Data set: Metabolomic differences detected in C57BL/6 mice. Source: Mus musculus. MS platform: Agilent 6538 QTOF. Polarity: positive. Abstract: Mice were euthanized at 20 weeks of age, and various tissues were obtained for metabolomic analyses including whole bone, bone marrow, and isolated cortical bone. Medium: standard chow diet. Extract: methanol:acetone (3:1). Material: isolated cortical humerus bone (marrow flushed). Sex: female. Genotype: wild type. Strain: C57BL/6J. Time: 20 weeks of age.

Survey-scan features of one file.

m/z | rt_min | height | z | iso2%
1134.165 | 3.57 | 1.9e3 | - | -
1190.124 | 3.57 | 1.9e3 | - | -
598.612 | 3.57 | 1.9e3 | - | -
974.275 | 3.57 | 1.9e3 | - | -
610.549 | 3.57 | 1.8e3 | - | -
892.395 | 3.57 | 1.7e3 | - | -
1106.169 | 3.57 | 1.7e3 | - | -
1124.220 | 3.57 | 1.7e3 | - | -
1176.149 | 3.57 | 1.5e3 | - | -
1362.016 | 3.57 | 1.5e3 | - | -
1377.977 | 3.57 | 1.4e3 | - | -
1172.156 | 3.57 | 1.4e3 | - | -
288.765 | 3.59 | 8.1e3 | - | -
146.115 | 3.59 | 5.5e3 | - | -
290.760 | 3.59 | 5.4e3 | - | -
828.362 | 3.59 | 4.5e3 | - | -
832.350 | 3.59 | 4.4e3 | - | -
430.685 | 3.59 | 4.1e3 | - | -
664.516 | 3.59 | 3.9e3 | - | -
520.593 | 3.59 | 3.7e3 | - | -
462.638 | 3.59 | 3.6e3 | - | -
606.551 | 3.59 | 3.6e3 | - | -
780.430 | 3.59 | 3.6e3 | - | -
666.507 | 3.59 | 3.4e3 | - | -
638.507 | 3.59 | 3.3e3 | - | -
724.469 | 3.59 | 3.1e3 | - | -
764.452 | 3.59 | 3.1e3 | - | -
640.504 | 3.59 | 3.0e3 | - | -
580.550 | 3.59 | 3.0e3 | - | -
656.480 | 3.59 | 3.0e3 | - | -
854.360 | 3.59 | 2.8e3 | - | -
466.634 | 3.59 | 2.8e3 | - | -
726.464 | 3.59 | 2.8e3 | - | -
676.538 | 3.59 | 2.8e3 | - | -
678.493 | 3.59 | 2.7e3 | - | -
662.518 | 3.59 | 2.7e3 | - | -
836.383 | 3.59 | 2.7e3 | - | -
412.710 | 3.59 | 2.6e3 | - | -
850.410 | 3.59 | 2.6e3 | - | -
596.521 | 3.59 | 2.5e3 | - | -
